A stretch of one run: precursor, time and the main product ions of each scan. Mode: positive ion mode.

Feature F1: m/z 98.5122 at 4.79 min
77.9971 225, 82.0642 412, 82.9953 412, 85.0228 999, 87.0049 999, 87.0252 450, 90.9479 500, 95.9305 437, 96.0113 924, 96.0881 250

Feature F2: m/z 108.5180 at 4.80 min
85.0212 140, 86.0067 194, 87.0050 999, 93.0236 260, 96.0094 983, 98.0136 159, 99.0167 194, 105.0162 284

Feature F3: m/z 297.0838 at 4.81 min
105.0702 469, 117.9953 530, 131.0033 515, 134.1069 424, 147.9576 681, 165.0000 560, 167.0253 409, 169.1219 636, 183.1039 484, 190.9991 469, 196.9746 848, 200.0673 863, 209.0122 439, 225.0451 439, 233.0383 409, 240.9850 454, 243.0046 605, 248.9843 454, 251.0374 409, 254.1971 605, 257.0889 469, 266.9975 999, 279.0866 560, 280.2278 545, 281.0447 590, 282.2413 469, 283.0406 923, 284.0341 484

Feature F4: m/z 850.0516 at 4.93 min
130.9984 82, 169.0195 104, 225.1412 99, 232.9237 92, 237.8383 97, 245.9434 116, 256.9649 94, 266.9923 82, 267.9969 90, 279.0391 82, 280.8823 104, 302.9343 116, 319.9315 116, 353.1990 90, 374.9324 97, 389.4740 82, 457.9438 87, 481.9718 82, 563.9696 82, 651.6893 82, 656.0146 82, 718.9246 92, 772.6395 106, 780.5074 92, 807.8572 102, 808.0054 999, 809.0028 186, 850.0540 87

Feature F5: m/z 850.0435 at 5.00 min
138.9850 73, 171.0426 75, 212.9063 84, 240.9030 73, 245.9370 152, 251.1525 79, 257.9426 93, 320.9305 110, 327.9885 115, 328.9651 75, 359.0214 93, 380.9650 75, 403.9493 82, 446.7810 99, 489.9524 75, 493.0121 112, 498.9836 97, 530.8419 77, 530.9790 79, 576.8872 97, 614.8601 82, 653.3486 95, 665.2516 82, 675.9442 128, 677.0244 90, 807.9946 999, 808.9945 187, 850.0533 190

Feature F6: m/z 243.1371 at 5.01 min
82.9489 54, 84.9590 113, 95.0851 59, 97.0672 90, 101.0597 41, 102.9412 36, 105.0411 68, 134.9995 97, 145.9695 70, 149.0101 50, 159.9664 83, 160.0439 29, 175.0361 47, 180.9971 59, 185.9925 90, 193.0173 165, 203.0275 90, 203.9947 104, 208.9346 122, 209.0360 45, 215.0445 70, 219.0188 52, 222.0072 92, 222.2599 29, 243.1382 999

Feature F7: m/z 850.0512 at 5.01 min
150.1289 86, 153.9825 156, 159.0123 81, 164.9655 93, 212.9126 111, 220.9261 96, 225.9382 88, 227.9374 124, 236.9007 103, 245.9388 139, 247.0971 111, 256.9609 144, 262.9976 91, 293.0438 83, 320.9394 81, 363.0344 101, 367.9252 136, 392.7697 96, 543.9485 86, 550.8812 86, 583.9763 93, 644.8801 106, 675.9694 166, 697.0173 114, 716.4656 86, 808.0002 999, 809.0013 179, 850.0500 101

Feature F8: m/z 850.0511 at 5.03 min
145.0643 115, 172.0031 91, 227.9340 117, 233.0190 94, 242.9765 102, 254.8507 83, 259.1333 128, 263.0178 110, 270.8255 81, 277.9631 97, 289.9518 83, 316.1501 81, 318.9086 86, 356.8863 86, 383.9607 83, 394.0464 107, 395.7950 107, 430.6979 97, 474.2188 83, 503.0004 117, 546.7880 83, 560.6442 97, 583.9730 86, 676.0135 149, 807.8329 81, 808.0047 999, 808.9647 133, 809.0103 167

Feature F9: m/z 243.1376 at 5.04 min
95.0500 60, 105.0346 58, 106.0396 85, 114.9472 58, 115.0362 69, 137.9562 92, 141.9646 67, 150.8572 51, 153.9557 58, 156.9873 64, 161.0187 110, 167.1082 81, 178.9981 85, 179.0224 87, 198.1063 117, 203.9562 62, 206.0107 74, 215.0264 67, 218.8871 51, 223.0561 39, 228.1436 58, 231.0585 90, 243.1352 999

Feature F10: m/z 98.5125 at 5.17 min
82.0159 291, 82.9965 272, 85.0212 272, 87.0040 881, 92.8879 381, 94.0291 381, 95.0308 363, 96.0087 999

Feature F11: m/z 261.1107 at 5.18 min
100.9895 108, 105.0349 98, 112.9895 114, 149.0162 138, 165.9390 111, 169.9559 77, 170.9935 89, 176.0926 55, 180.9977 135, 186.9879 68, 195.1063 111, 203.0490 111, 203.9867 49, 217.0700 80, 223.0445 55, 236.8845 77, 236.9981 123, 237.0388 120, 241.8917 132, 251.0798 98, 261.1123 999

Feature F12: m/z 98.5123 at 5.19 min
76.0186 214, 80.9701 83, 87.0043 999, 88.0027 244, 94.0266 351, 96.0105 208, 97.0113 464

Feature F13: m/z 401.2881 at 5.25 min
117.0688 68, 138.0690 139, 155.0886 68, 156.0267 93, 163.0210 83, 163.0773 63, 173.9977 91, 181.1221 63, 213.8415 103, 223.0949 86, 225.9519 73, 226.0488 63, 235.0896 71, 249.2175 43, 277.1069 78, 279.0203 73, 292.2670 146, 311.1911 71, 322.9355 101, 323.2442 71, 325.0146 50, 337.1084 73, 343.1460 76, 346.0028 71, 399.0878 76, 401.2932 999

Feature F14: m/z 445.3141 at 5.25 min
149.0571 63, 151.9865 78, 185.0098 58, 218.8824 63, 220.0801 61, 220.9913 68, 222.0002 90, 231.9592 66, 233.0771 129, 266.9429 78, 308.0577 90, 309.9578 76, 312.8993 83, 331.0054 41, 360.1223 71, 374.9954 78, 378.2665 56, 400.9340 32, 406.6757 68, 408.0680 63, 415.2277 46, 419.1798 29, 445.3124 999

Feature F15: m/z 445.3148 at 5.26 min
86.0853 596, 100.0741 544, 105.0329 614, 130.9317 806, 134.9422 894, 167.0273 736, 170.8800 631, 195.0945 684, 199.0942 526, 200.0098 596, 205.0408 491, 207.0842 456, 217.0288 561, 222.8554 544, 233.0665 999, 236.9520 666, 255.0022 456, 295.9874 438, 337.1041 438, 367.0229 596, 377.9862 579, 405.1685 579, 420.1881 596, 425.0284 473, 428.0289 526, 430.9787 649, 432.3050 526, 443.3311 614

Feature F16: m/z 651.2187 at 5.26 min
80.9452 58, 121.0607 125, 132.9878 99, 163.0796 65, 166.9354 55, 167.9445 72, 186.9891 111, 204.9967 125, 223.1308 70, 224.8440 70, 255.9821 72, 268.9227 91, 276.9109 77, 279.9425 108, 289.0407 89, 337.1048 999, 338.0758 82, 366.1405 101, 382.7009 53, 407.0637 99, 431.9445 63, 441.3479 65, 453.1433 75, 457.2516 135, 517.0947 63, 517.9536 58, 545.5395 79, 614.1741 55

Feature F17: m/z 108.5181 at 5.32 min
78.0003 196, 87.0047 981, 89.9417 146, 96.0099 999, 96.0352 173, 96.0984 219, 97.0039 146, 105.0134 360, 106.0155 392

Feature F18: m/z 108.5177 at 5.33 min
78.0019 101, 79.0014 123, 87.0035 898, 87.0949 44, 94.0106 99, 96.0092 999, 97.0002 205, 98.0749 49, 106.0125 99

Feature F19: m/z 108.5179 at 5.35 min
77.9963 201, 82.9955 196, 87.0032 999, 90.9459 126, 96.0065 218, 105.0170 249, 107.0162 144

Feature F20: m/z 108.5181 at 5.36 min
77.9981 121, 80.9378 42, 87.0036 366, 89.9058 114, 90.9861 111, 95.0142 238, 96.0085 999, 104.0166 144, 105.0131 170, 106.0152 160

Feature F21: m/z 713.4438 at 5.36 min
123.0401 52, 127.0357 46, 160.9928 49, 178.1040 52, 213.0076 66, 222.8321 80, 234.1991 58, 243.1294 50, 244.1414 65, 246.2000 77, 286.8394 71, 298.8829 71, 306.8745 50, 343.1207 61, 366.9996 50, 380.0105 66, 389.0262 58, 407.0653 60, 417.0804 52, 437.9413 52, 447.0031 47, 479.2700 167, 510.2076 50, 540.8292 55, 560.0551 47, 565.9853 68, 710.4953 50, 713.4447 999

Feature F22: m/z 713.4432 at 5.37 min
107.0491 32, 112.0533 36, 121.0668 31, 133.0842 31, 146.9996 29, 190.9530 40, 234.8797 30, 259.1130 28, 275.0875 30, 276.7019 29, 276.9341 39, 283.0291 33, 342.0423 30, 410.7711 29, 414.4632 32, 450.7296 29, 457.7484 36, 459.8008 29, 473.7228 44, 475.1129 45, 507.2827 32, 516.2670 46, 534.9744 30, 535.8831 32, 544.9929 46, 668.3256 32, 697.0299 30, 713.4443 999

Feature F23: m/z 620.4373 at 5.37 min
89.0581 767, 133.0853 941, 163.1165 326, 177.1165 355, 204.9688 362, 207.9268 384, 216.9764 311, 228.9091 355, 229.9245 847, 233.1858 333, 243.9431 369, 245.9421 579, 246.9206 492, 289.9473 376, 292.9464 333, 299.9488 319, 311.9418 413, 321.2473 760, 332.9539 348, 349.9548 348, 420.4050 333, 491.2727 362, 491.3024 485, 510.7365 348, 540.0080 391, 603.4194 999, 612.7883 319, 620.4413 760

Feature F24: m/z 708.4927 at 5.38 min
97.0639 206, 103.0523 233, 104.0576 217, 133.0844 472, 135.0032 185, 141.0577 190, 142.0633 212, 157.0181 174, 164.8714 163, 165.0794 282, 177.1152 201, 219.1249 358, 226.9283 163, 235.1336 320, 237.1107 239, 277.2141 157, 278.2313 163, 321.2555 434, 366.7544 185, 391.2136 255, 392.9768 185, 485.9617 185, 494.2304 255, 581.0059 261, 605.4415 212, 692.4683 288, 693.4846 168, 708.4926 999

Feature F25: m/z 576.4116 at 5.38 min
89.0592 348, 90.0612 242, 123.0881 223, 133.0861 583, 140.9980 236, 169.0757 273, 171.0645 366, 177.1125 571, 178.1292 211, 181.0739 217, 191.0703 372, 197.0840 236, 209.1121 242, 220.9703 223, 221.1560 217, 275.2039 236, 324.9754 217, 337.1086 999, 365.1487 254, 387.1203 223, 403.2418 534, 429.1124 310, 447.2749 465, 449.2635 248, 530.9111 217, 559.3951 931, 560.3867 230, 576.4173 577

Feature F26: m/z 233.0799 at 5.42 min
112.1115 106, 143.9966 99, 145.0613 70, 163.0272 70, 176.9991 109, 193.0180 91, 197.0110 78, 215.0284 54, 233.0817 999

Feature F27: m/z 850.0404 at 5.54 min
153.9811 95, 176.1486 109, 185.9497 104, 205.9322 115, 209.0437 92, 221.9464 104, 226.9119 95, 245.9414 210, 299.9217 190, 301.1285 107, 337.8301 112, 357.9875 86, 388.9796 101, 440.9821 95, 451.9513 112, 471.9562 230, 576.9772 109, 583.9464 95, 609.8418 92, 629.0402 92, 631.9688 98, 675.9707 141, 676.0018 95, 696.9846 92, 738.5778 104, 807.9992 999, 808.8807 112, 809.0074 432

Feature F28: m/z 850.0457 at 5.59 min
139.9876 105, 142.9356 137, 175.9953 109, 180.9789 116, 185.9468 102, 207.0635 102, 245.9402 144, 260.1201 119, 265.9516 116, 266.9244 161, 270.8190 168, 277.9263 126, 311.3893 98, 337.1022 161, 390.8894 137, 390.9565 123, 399.0640 133, 422.7254 158, 441.9995 123, 461.9888 130, 475.0282 144, 542.1036 102, 547.2591 109, 714.9727 105, 752.0343 102, 806.9818 144, 807.9956 999, 809.0016 315

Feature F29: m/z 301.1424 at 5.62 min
84.0778 122, 110.1021 148, 115.0366 133, 145.0618 99, 151.0747 68, 151.1123 129, 155.1084 152, 157.0145 148, 157.0868 133, 171.0451 148, 182.9768 148, 189.0444 46, 189.8816 163, 197.0123 103, 215.0516 152, 224.0087 110, 251.2062 87, 258.2497 99, 261.1458 163, 261.9651 122, 264.0875 156, 267.1554 156, 276.8852 129, 283.0284 91, 286.0029 122, 293.2115 160, 299.1414 99, 301.1448 999

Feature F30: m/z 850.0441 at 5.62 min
127.0801 127, 142.1226 137, 227.8126 169, 228.9135 169, 229.0035 116, 229.0597 130, 235.9748 116, 238.8889 130, 294.0279 116, 299.9292 155, 314.0845 120, 319.9268 127, 331.8313 120, 344.9748 120, 385.9550 162, 471.9593 190, 492.9167 176, 503.0881 123, 521.9592 130, 523.9664 113, 563.9709 179, 584.0079 190, 646.7911 158, 675.9785 134, 690.1612 116, 807.9988 999, 809.0083 243, 850.0514 158

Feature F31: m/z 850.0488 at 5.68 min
176.0646 108, 182.9655 96, 212.9168 168, 217.9883 105, 228.9108 105, 245.9303 96, 246.9180 210, 248.9187 105, 263.8884 96, 274.8731 108, 322.8599 105, 339.6737 138, 346.7726 165, 378.9850 129, 390.8532 102, 425.4376 108, 425.9801 111, 451.9473 111, 465.0315 111, 553.5390 153, 623.8845 111, 635.9685 102, 675.9819 231, 676.9832 114, 755.1872 105, 807.8775 108, 808.0063 999, 850.0545 384

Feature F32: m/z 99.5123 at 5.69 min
77.9965 58, 78.9989 156, 85.0230 360, 87.0068 392, 88.0054 233, 88.0242 93, 89.0019 162, 89.0376 55, 96.0093 354, 97.0093 999, 98.0080 162

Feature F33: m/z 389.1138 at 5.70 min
108.9665 76, 143.9981 78, 152.0247 128, 167.0593 160, 191.0005 407, 207.0328 283, 209.0127 489, 209.9501 74, 223.0644 930, 224.0605 199, 225.0438 999, 226.0499 394, 227.0248 389, 228.0254 82, 229.0271 82, 256.9154 106, 265.0189 87, 267.0077 145, 269.0002 89, 281.0480 177, 286.0090 80, 299.0606 175, 300.0651 117, 306.8978 80, 326.1304 91, 329.1917 84, 330.9553 110, 357.0724 106

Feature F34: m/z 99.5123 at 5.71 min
78.0002 143, 86.9585 108, 87.0050 999, 87.0694 42, 88.0248 161, 90.9462 101, 93.0574 112, 94.0277 269, 94.9439 143, 96.0105 734, 97.0105 968

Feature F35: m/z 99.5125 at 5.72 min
87.0055 558, 88.0052 663, 88.0226 225, 89.0050 206, 96.0091 460, 97.0098 999, 97.0311 346, 97.9576 48, 98.0081 355

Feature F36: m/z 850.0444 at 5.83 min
80.9477 76, 82.9441 71, 197.0813 63, 220.9718 71, 227.9325 67, 228.9121 65, 244.9081 59, 245.9380 97, 247.9408 103, 247.9669 80, 254.9738 65, 265.1049 80, 277.9722 71, 292.9071 84, 298.9023 61, 339.9348 69, 373.7939 69, 379.0803 65, 431.9481 97, 474.9346 63, 532.0579 61, 675.9961 82, 695.9893 76, 807.9070 99, 807.9959 999, 809.0082 120, 810.0244 65, 810.0524 75

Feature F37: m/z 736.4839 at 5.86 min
89.0601 101, 119.0499 81, 145.1029 104, 148.8884 75, 150.0680 92, 165.0924 104, 203.0022 144, 221.1348 81, 227.9806 81, 229.0074 104, 233.1907 98, 255.1603 87, 277.2108 87, 301.2634 90, 308.7608 92, 362.9610 81, 375.1639 92, 403.2359 92, 424.3965 81, 438.9748 156, 439.7367 98, 511.8056 90, 558.7858 87, 590.1080 121, 620.0638 98, 660.6638 87, 733.3660 104, 736.4839 999

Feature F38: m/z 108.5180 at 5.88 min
77.9987 193, 78.9998 150, 85.0076 170, 87.0034 999, 88.0039 370, 90.8973 50, 91.0529 158, 96.0082 524, 97.0107 397, 98.0070 158, 104.0175 204

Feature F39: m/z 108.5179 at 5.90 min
77.9986 295, 78.9966 167, 81.9371 123, 87.0029 768, 88.0050 410, 95.9416 135, 96.0083 999, 97.0107 267, 97.9999 155, 106.0128 183

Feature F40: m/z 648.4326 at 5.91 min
103.0533 92, 123.0863 95, 147.0790 114, 149.0579 106, 150.0673 106, 177.1093 153, 183.0711 106, 213.1190 95, 249.1358 100, 264.9203 95, 276.9938 106, 286.9951 114, 288.8748 97, 310.9189 109, 321.2473 136, 330.9812 109, 334.2059 103, 337.1052 999, 338.1028 214, 380.6625 128, 403.4266 97, 439.2437 92, 466.9559 114, 475.2979 120, 503.7577 111, 517.1125 159, 574.2075 128, 648.4290 879

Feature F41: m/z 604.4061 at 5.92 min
107.0491 100, 115.9626 113, 131.0005 89, 133.0851 113, 163.0140 92, 165.0927 97, 177.1090 89, 233.1982 135, 259.0978 95, 277.2179 124, 278.2264 89, 285.0428 89, 322.9947 97, 324.2022 95, 329.1606 86, 377.8027 135, 387.7921 95, 391.2027 95, 480.0945 89, 484.5194 103, 520.9823 89, 559.3813 262, 560.3698 92, 560.4046 89, 561.3940 122, 563.3531 97, 601.2097 95, 604.4105 999

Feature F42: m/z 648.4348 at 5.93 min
77.0374 127, 89.0609 413, 105.0698 114, 116.9202 148, 117.0531 127, 121.0638 152, 147.0815 162, 150.0690 114, 205.1154 165, 233.1832 131, 252.9936 138, 254.9212 124, 271.9263 110, 278.2157 169, 278.9457 131, 284.9093 138, 305.9463 138, 321.2504 158, 337.1071 999, 338.1063 138, 345.1531 148, 351.1978 141, 473.0760 131, 483.1843 165, 521.1758 114, 547.7717 110, 603.2852 124, 648.4385 555

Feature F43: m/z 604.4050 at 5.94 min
80.9476 141, 111.0411 154, 111.0813 206, 114.1380 176, 147.0805 184, 149.0989 227, 163.0773 150, 165.0904 197, 174.9038 137, 175.0997 184, 197.0084 163, 205.1127 291, 233.1943 167, 234.2017 206, 249.1398 159, 269.8259 141, 271.1690 159, 277.2209 330, 280.1098 163, 365.1416 163, 376.0350 146, 395.9916 159, 404.8119 159, 444.8504 201, 447.2614 364, 459.2219 141, 560.4058 150, 604.4075 999

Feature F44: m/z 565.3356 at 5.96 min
82.9430 31, 111.0407 30, 137.0830 33, 139.0424 29, 155.0668 58, 177.1322 26, 200.0162 42, 233.1810 42, 235.1405 24, 269.0531 29, 271.1590 36, 283.0755 27, 284.8456 29, 286.1379 27, 287.1460 24, 335.2119 36, 351.0009 30, 367.2407 25, 395.0651 27, 400.9157 29, 405.2553 30, 477.9468 28, 488.8936 41, 519.2869 24, 519.3325 38, 541.3670 37, 562.4127 33, 565.3351 999

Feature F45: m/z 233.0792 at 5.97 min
98.9762 120, 99.9898 109, 150.9396 67, 152.9395 53, 155.1090 70, 155.9734 81, 159.0051 100, 160.9936 84, 175.0374 92, 178.0152 109, 178.9893 56, 181.9050 100, 186.0917 75, 193.0011 78, 194.9874 137, 206.9689 53, 209.1087 120, 210.1297 81, 210.9557 70, 233.0794 999

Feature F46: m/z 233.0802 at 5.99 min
124.0816 78, 137.0605 63, 149.9436 56, 150.9673 82, 151.0771 33, 151.9443 48, 161.0680 119, 161.9689 54, 166.9982 106, 167.0585 124, 169.9531 87, 170.9480 69, 178.9999 35, 181.1221 58, 190.9586 63, 194.1233 46, 194.9243 22, 195.9705 33, 209.0695 69, 210.1322 61, 219.1320 84, 220.9332 35, 221.1552 71, 233.0811 999

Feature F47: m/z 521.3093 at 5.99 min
118.9109 71, 135.0786 63, 140.9986 61, 162.0122 57, 177.1050 73, 179.0405 97, 179.1201 65, 194.9097 71, 200.0622 93, 215.0976 91, 225.0400 67, 225.1114 61, 234.9540 65, 250.9070 53, 274.1597 61, 297.0262 61, 302.9972 67, 312.8002 67, 337.1024 73, 359.2141 77, 363.0035 61, 386.2632 75, 451.4897 63, 474.1652 83, 476.3286 61, 494.2926 61, 519.5156 75, 521.3047 999

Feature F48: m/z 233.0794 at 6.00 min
83.0851 107, 98.9933 136, 105.0330 109, 107.9236 67, 116.9713 160, 117.9628 104, 146.9676 32, 149.0661 96, 159.9924 56, 164.9891 96, 165.8745 77, 165.9800 45, 174.9871 69, 194.1311 67, 207.1204 160, 212.9599 69, 216.0328 59, 219.1357 149, 223.0684 48, 233.0779 999

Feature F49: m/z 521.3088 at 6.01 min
80.9466 54, 111.0407 53, 114.9552 48, 135.0988 70, 147.0882 51, 155.0339 44, 177.1140 38, 181.0861 61, 183.0065 38, 183.0888 38, 199.0619 59, 212.8456 54, 219.8746 41, 257.9499 56, 263.9277 54, 271.1050 44, 284.9859 51, 289.9250 45, 306.9553 33, 321.9283 50, 337.1051 42, 384.8354 41, 386.7967 71, 420.9862 39, 422.0258 39, 443.4788 35, 518.3728 65, 521.3073 999

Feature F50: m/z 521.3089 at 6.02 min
132.9715 66, 133.9686 66, 185.0492 52, 206.1644 54, 213.0476 47, 228.1028 70, 229.0404 66, 247.1018 64, 247.9427 54, 267.9576 56, 271.7125 70, 285.0644 54, 289.8862 52, 302.8175 66, 336.8249 84, 350.7984 43, 360.2206 70, 370.3037 66, 386.9853 66, 401.1592 51, 403.9790 49, 410.2405 58, 436.1758 47, 449.5073 78, 474.1571 103, 476.7150 89, 500.2639 54, 521.3113 999

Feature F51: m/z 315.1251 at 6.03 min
83.0491 34, 105.0340 166, 117.0715 23, 121.9526 24, 125.0595 26, 127.1436 29, 133.9379 52, 145.9527 28, 149.0595 999, 150.0645 135, 167.1177 47, 171.0293 25, 177.0481 30, 180.0766 22, 183.1510 22, 208.9197 21, 210.9792 31, 223.0657 25, 223.1670 27, 229.0350 24, 250.9322 26, 251.0746 23, 257.0440 28, 260.1620 26, 264.0237 27, 279.1513 28

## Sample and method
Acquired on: maXis
Study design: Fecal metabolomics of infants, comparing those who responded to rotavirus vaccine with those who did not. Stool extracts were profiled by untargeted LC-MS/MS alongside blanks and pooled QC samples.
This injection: run type: blank
Data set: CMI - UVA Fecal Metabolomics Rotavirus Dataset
